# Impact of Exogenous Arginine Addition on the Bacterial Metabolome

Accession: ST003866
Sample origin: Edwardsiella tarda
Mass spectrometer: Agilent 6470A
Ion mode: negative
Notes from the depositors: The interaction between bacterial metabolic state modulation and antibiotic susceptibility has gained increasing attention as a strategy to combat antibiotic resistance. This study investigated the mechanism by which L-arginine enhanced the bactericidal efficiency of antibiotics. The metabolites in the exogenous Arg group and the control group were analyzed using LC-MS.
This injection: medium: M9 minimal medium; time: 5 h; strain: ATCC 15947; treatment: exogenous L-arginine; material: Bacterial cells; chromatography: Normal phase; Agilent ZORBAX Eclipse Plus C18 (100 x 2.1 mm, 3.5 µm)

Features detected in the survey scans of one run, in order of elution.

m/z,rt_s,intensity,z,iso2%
533.043,385,1.6e6,-,-
425.080,385,1.4e6,-,-
515.051,385,1.3e6,-,-
512.998,385,1.2e6,-,-
559.041,385,9.6e5,-,-
519.007,385,8.3e5,-,-
525.054,385,7.8e5,-,-
451.002,385,3.9e6,-,-
406.995,385,3.1e6,-,-
501.036,385,2.6e6,-,-
411.008,385,2.6e6,-,-
376.985,385,2.5e6,-,-
477.017,385,2.1e6,-,-
500.999,385,2.0e6,-,-
437.004,385,1.9e6,-,-
372.991,385,1.9e6,-,-
491.015,385,1.6e6,-,-
489.017,385,1.4e6,-,-
511.021,385,1.4e6,-,-
525.018,385,1.4e6,-,-
446.989,385,1.2e6,-,-
463.039,385,1.2e6,-,-
329.233,385,1.2e6,-,-
493.030,385,1.1e6,-,-
413.042,385,9.6e5,-,-
453.035,385,8.8e5,-,-
492.992,385,8.3e5,-,-
465.036,385,7.6e5,-,-
460.986,385,7.4e5,-,-
211.133,386,4.1e6,-,-
421.011,386,3.8e6,-,-
248.097,386,3.4e6,-,-
471.008,386,3.0e6,-,-
445.011,386,2.9e6,-,-
355.000,386,2.9e6,-,-
515.014,386,2.8e6,-,-
394.995,386,2.7e6,-,-
217.048,386,2.7e6,-,-
350.988,386,2.5e6,-,-
443.014,386,2.5e6,-,-
375.007,386,2.4e6,-,-
481.012,386,2.4e6,-,-
485.024,386,2.3e6,-,-
479.033,386,2.3e6,-,-
427.002,386,2.2e6,-,-
429.017,386,2.2e6,-,-
529.030,386,2.2e6,-,-
419.013,386,2.2e6,-,-
463.002,386,2.1e6,-,-
503.015,386,2.1e6,-,-
409.011,386,2.1e6,-,-
488.998,386,2.1e6,-,-
407.013,386,2.0e6,-,-
420.992,386,1.9e6,-,-
391.020,386,1.9e6,-,-
362.988,386,1.9e6,-,-
513.018,386,1.9e6,-,-
404.998,386,1.9e6,-,-
389.119,386,1.9e6,-,-
441.018,386,1.9e6,-,-
459.008,386,1.8e6,-,-
479.014,386,1.8e6,-,-
369.017,386,1.8e6,-,-
434.989,386,1.7e6,-,-
439.020,386,1.7e6,-,-
461.024,386,1.6e6,-,-
457.011,386,1.6e6,-,-
436.986,386,1.6e6,-,-
458.989,386,1.5e6,-,-
424.986,386,1.5e6,-,-
410.989,386,1.5e6,-,-
287.186,386,1.5e6,-,-
491.033,386,1.4e6,-,-
423.027,386,1.2e6,-,-
507.008,386,1.2e6,-,-
543.047,386,1.2e6,-,-
499.040,386,1.2e6,-,-
545.005,386,1.2e6,-,-
433.030,386,1.1e6,-,-
541.011,386,9.8e5,-,-
457.106,386,9.6e5,-,-
455.034,386,9.5e5,-,-
180.988,386,8.6e5,-,-
548.996,386,8.0e5,-,-
503.033,386,7.8e5,-,-
445.048,386,7.5e5,-,-
440.998,387,3.4e6,-,-
274.976,387,2.9e6,-,-
506.196,387,2.4e6,-,-
430.995,387,2.3e6,-,-
410.221,387,2.1e6,-,-
396.991,387,2.1e6,-,-
282.981,387,1.8e6,-,-
451.021,387,1.8e6,-,-
398.989,387,1.7e6,-,-
444.992,387,1.4e6,-,-
364.985,387,1.3e6,-,-
366.983,387,1.2e6,-,-
511.002,387,1.1e6,-,-
516.992,387,7.9e5,-,-
357.921,387,7.3e5,-,-
473.004,387,3.4e6,-,-
495.008,387,1.9e6,-,-
442.995,387,1.6e6,-,-
521.005,387,1.4e6,-,-
543.008,387,1.1e6,-,-
380.979,387,1.0e6,-,-
539.015,387,9.8e5,-,-
535.001,387,9.0e5,-,-
266.919,387,8.9e5,-,-
519.026,388,2.8e6,-,-
467.013,388,2.5e6,-,-
428.998,388,2.1e6,-,-
456.992,388,1.6e6,-,-
535.021,388,1.5e6,-,-
545.025,388,1.4e6,-,-
530.088,388,1.2e6,-,-
422.989,388,1.1e6,-,-
523.040,388,8.9e5,-,-
521.024,388,8.9e5,-,-
484.986,388,7.7e5,-,-
254.176,388,2.2e6,-,-
392.998,388,2.1e6,-,-
468.992,388,2.1e6,-,-
493.011,388,1.7e6,-,-
579.029,388,1.6e6,-,-
499.002,388,1.6e6,-,-
401.023,388,1.5e6,-,-
595.021,388,9.7e5,-,-
296.979,388,9.3e5,-,-
575.014,388,9.1e5,-,-
390.982,388,8.4e5,-,-
434.013,388,7.6e5,-,-
341.985,389,2.7e6,-,-
341.061,389,2.3e6,-,-
188.951,389,1.5e6,-,-
179.107,389,1.4e6,-,-
436.210,389,1.2e6,-,-
190.948,389,1.2e6,-,-
365.888,389,9.2e5,-,-
371.901,389,8.4e5,-,-
409.048,389,8.2e5,-,-
547.021,390,2.3e6,-,-
452.998,390,2.2e6,-,-
412.986,390,1.3e6,-,-
334.977,390,1.2e6,-,-
355.964,390,8.5e5,-,-
432.992,390,1.8e6,-,-
523.001,390,1.7e6,-,-
438.982,390,6.4e5,-,-
103.919,390,6.3e5,-,-
537.017,391,2.4e6,-,-
469.011,391,1.4e6,-,-
475.001,391,1.4e6,-,-
476.998,391,1.4e6,-,-
547.058,391,8.7e5,-,-
260.916,391,8.6e5,-,-
524.998,391,8.3e5,-,-
134.046,391,7.4e5,-,-
499.020,391,1.8e6,-,-
527.014,391,1.5e6,-,-
319.113,391,1.2e6,-,-
211.917,391,7.8e5,-,-
540.993,391,7.5e5,-,-
575.055,391,6.6e5,-,-
490.995,392,1.7e6,-,-
607.021,392,6.8e5,-,-
565.011,393,1.5e6,-,-
497.005,393,1.4e6,-,-
482.252,393,1.2e6,-,-
298.976,393,1.1e6,-,-
249.076,393,1.1e6,-,-
135.044,393,9.1e5,-,-
545.045,393,6.9e5,-,-
438.226,393,3.5e6,1,-
177.091,393,2.5e6,-,-
515.262,393,1.9e6,-,-
463.161,393,1.7e6,-,-
552.255,393,1.7e6,-,-
395.267,393,1.6e6,-,-
392.980,393,1.4e6,-,-
513.036,393,1.2e6,-,-
541.031,393,1.1e6,-,-
518.989,393,9.4e5,-,-
514.994,393,8.0e5,-,-
561.017,393,7.9e5,-,-
486.982,393,6.9e5,-,-
447.166,393,6.2e5,-,-
362.970,394,2.1e6,-,-
295.264,394,1.1e6,-,-
308.978,394,7.9e5,-,-
165.055,394,6.5e5,-,-
213.149,394,2.9e6,-,-
239.059,394,2.0e6,-,-
223.028,394,1.8e6,-,-
593.046,394,7.4e5,-,-
583.041,395,1.4e6,-,-
585.018,395,7.8e5,-,-
256.192,396,2.7e6,-,-
223.133,396,2.5e6,-,-
267.103,396,9.9e5,-,-
373.044,396,6.3e5,-,-
508.986,396,5.6e5,-,-
533.005,396,2.0e6,-,-
509.005,396,1.2e6,-,-
563.036,396,1.0e6,-,-
615.007,396,9.0e5,-,-
236.979,396,7.6e5,-,-
557.005,396,6.3e5,-,-
551.034,397,1.8e6,-,-
464.998,397,1.6e6,-,-
531.270,397,1.3e6,-,-
561.038,397,1.3e6,-,-
531.027,397,1.3e6,-,-
597.018,397,1.2e6,-,-
611.036,397,1.2e6,-,-
565.050,397,1.1e6,-,-
661.032,397,8.3e5,-,-
460.986,397,7.7e5,-,-
517.011,397,1.4e6,-,-
529.011,397,1.2e6,-,-
587.014,397,1.1e6,-,-
215.165,397,9.4e5,-,-
342.872,397,7.0e5,-,-
453.226,397,6.4e5,-,-
553.031,398,6.0e5,-,-
485.004,399,1.8e6,-,-
323.222,399,8.7e5,-,-
438.982,399,7.2e5,-,-
555.008,399,1.5e6,-,-
553.012,399,1.3e6,-,-
549.018,399,1.2e6,-,-
470.988,399,1.0e6,-,-
543.027,399,8.3e5,-,-
112.988,399,8.1e5,-,-
396.891,399,8.1e5,-,-
547.001,399,8.1e5,-,-
525.036,399,7.3e5,-,-
506.988,399,7.2e5,-,-
597.058,399,6.9e5,-,-
394.976,399,6.4e5,-,-
283.191,399,6.3e5,-,-
559.000,399,5.7e5,-,-
569.024,400,1.8e6,-,-
377.158,400,1.4e6,-,-
601.032,400,1.3e6,-,-
523.228,400,1.2e6,-,-
331.152,400,1.1e6,-,-
164.926,400,9.4e5,-,-
301.202,400,8.4e5,-,-
252.903,400,7.4e5,-,-
369.980,401,9.2e5,-,-
255.079,401,8.5e5,-,-
253.087,402,2.1e6,-,-
211.133,402,8.1e5,-,-
409.200,402,6.7e5,-,-
514.284,402,4.0e6,1,-
581.026,402,8.2e5,-,-
561.017,402,8.1e5,-,-
647.015,402,8.1e5,-,-
456.017,402,7.8e5,-,-
321.074,402,6.9e5,-,-
570.999,402,6.9e5,-,-
113.988,403,1.9e6,-,-
429.150,403,1.6e6,-,-
407.280,403,1.5e6,-,-
502.995,403,9.6e5,-,-
453.286,403,9.2e5,-,-
583.000,403,8.5e5,-,-
482.988,403,7.8e5,-,-
548.996,403,7.7e5,-,-
450.982,403,7.4e5,-,-
211.917,403,6.8e5,-,-
572.997,403,6.7e5,-,-
197.002,403,5.8e5,-,-
508.985,403,5.8e5,-,-
474.982,403,5.3e5,-,-
195.138,403,4.1e6,-,-
187.133,403,3.7e6,-,-
220.146,403,3.0e6,-,-
307.116,403,2.2e6,-,-
447.166,403,2.1e6,-,-
213.066,403,1.7e6,-,-
255.121,403,1.5e6,-,-
438.226,403,8.9e5,-,-
497.138,403,8.4e5,-,-
175.958,403,7.6e5,-,-
665.044,403,5.9e5,-,-
462.982,403,5.0e5,-,-
615.049,404,8.8e5,-,-
129.018,404,5.8e5,-,-
255.005,404,5.1e5,-,-
599.037,404,5.1e5,-,-
629.026,405,1.2e6,-,-
559.022,405,1.1e6,-,-
550.994,405,9.6e5,-,-
368.184,405,9.2e5,-,-
633.039,405,8.4e5,-,-
538.994,405,8.3e5,-,-
487.237,405,7.7e5,-,-
617.025,405,6.8e5,-,-
530.988,405,5.6e5,-,-
431.197,405,8.9e5,-,-
240.928,405,5.7e5,-,-
130.991,405,5.1e5,-,-
267.196,406,7.7e5,-,-
333.129,406,9.7e5,-,-
456.200,406,9.3e5,-,-
496.240,406,5.5e5,-,-
625.054,406,5.3e5,-,-
441.035,406,4.7e5,-,-
265.142,407,3.4e6,-,-
210.077,407,1.2e6,-,-
200.011,407,1.1e6,-,-
577.011,407,9.1e5,-,-
251.165,407,6.1e5,-,-
165.055,407,5.9e5,-,-
553.031,407,5.8e5,-,-
459.202,408,2.2e6,-,-
102.956,408,2.1e6,-,-
140.985,408,6.5e5,-,-
241.010,408,4.5e5,-,-
619.021,408,9.7e5,-,-
384.166,408,9.6e5,-,-
651.028,408,8.3e5,-,-
410.860,408,5.6e5,-,-
573.039,408,5.4e5,-,-
215.128,409,9.2e5,-,-
112.989,409,8.5e5,-,-
242.176,409,6.5e5,-,-
637.010,409,5.7e5,-,-
336.973,409,5.7e5,-,-
562.993,409,5.5e5,-,-
273.016,409,4.3e5,-,-
301.121,409,1.9e6,-,-
320.890,409,6.7e5,-,-
227.165,410,2.4e6,-,-
395.243,410,8.3e5,-,-
647.053,410,5.8e5,-,-
397.028,410,4.8e5,-,-
594.999,410,4.5e5,-,-
390.240,411,3.0e6,-,-
564.167,411,5.0e5,-,-
600.217,411,1.5e6,-,-
668.205,411,7.8e5,-,-
309.076,411,5.2e5,-,-
533.023,411,5.0e5,-,-
495.236,412,2.6e6,1,-
567.008,412,7.6e5,-,-
605.002,412,5.6e5,-,-
711.028,412,4.5e5,-,-
368.977,412,1.2e6,-,-
436.171,412,8.8e5,-,-
274.885,412,4.7e5,-,-
291.160,413,9.4e5,-,-
112.989,413,9.2e5,-,-
309.170,414,6.2e5,-,-
412.966,414,6.0e5,-,-
258.150,415,2.2e6,-,-
412.210,415,2.0e6,-,-
229.180,415,6.2e5,-,-
613.033,415,5.1e5,-,-
566.182,415,1.2e6,-,-
524.216,415,1.0e6,-,-
431.197,415,5.7e5,-,-
603.006,415,4.4e5,-,-
602.233,416,3.8e6,1,-
670.220,416,2.0e6,1,-
116.564,416,8.3e5,-,-
560.996,416,4.7e5,-,-
249.149,417,1.0e6,-,-
738.208,417,8.5e5,-,-
599.014,417,6.1e5,-,-
421.199,417,5.2e5,-,-
565.174,417,5.1e5,-,-
394.890,417,4.4e5,-,-
232.984,417,1.2e6,-,-
478.257,417,8.5e5,-,-
187.133,417,7.9e5,-,-
511.071,417,6.2e5,-,-
683.033,417,5.1e5,-,-
421.101,418,1.4e6,-,-
443.083,418,1.2e6,-,-
267.102,418,1.1e6,-,-
215.165,418,1.0e6,-,-
267.196,418,9.8e5,-,-
565.239,418,8.5e5,-,-
308.915,418,6.5e5,-,-
112.963,419,8.6e5,-,-
112.980,420,5.4e5,-,-
283.191,420,3.3e6,1,-
345.031,420,1.3e6,-,-
351.179,420,1.3e6,-,-
283.110,421,1.8e6,-,-
277.142,421,7.2e5,-,-
183.102,421,6.6e5,-,-
334.906,421,8.8e5,-,-
423.215,422,1.8e6,-,-
355.210,422,1.7e6,-,-
154.050,422,5.1e5,-,-
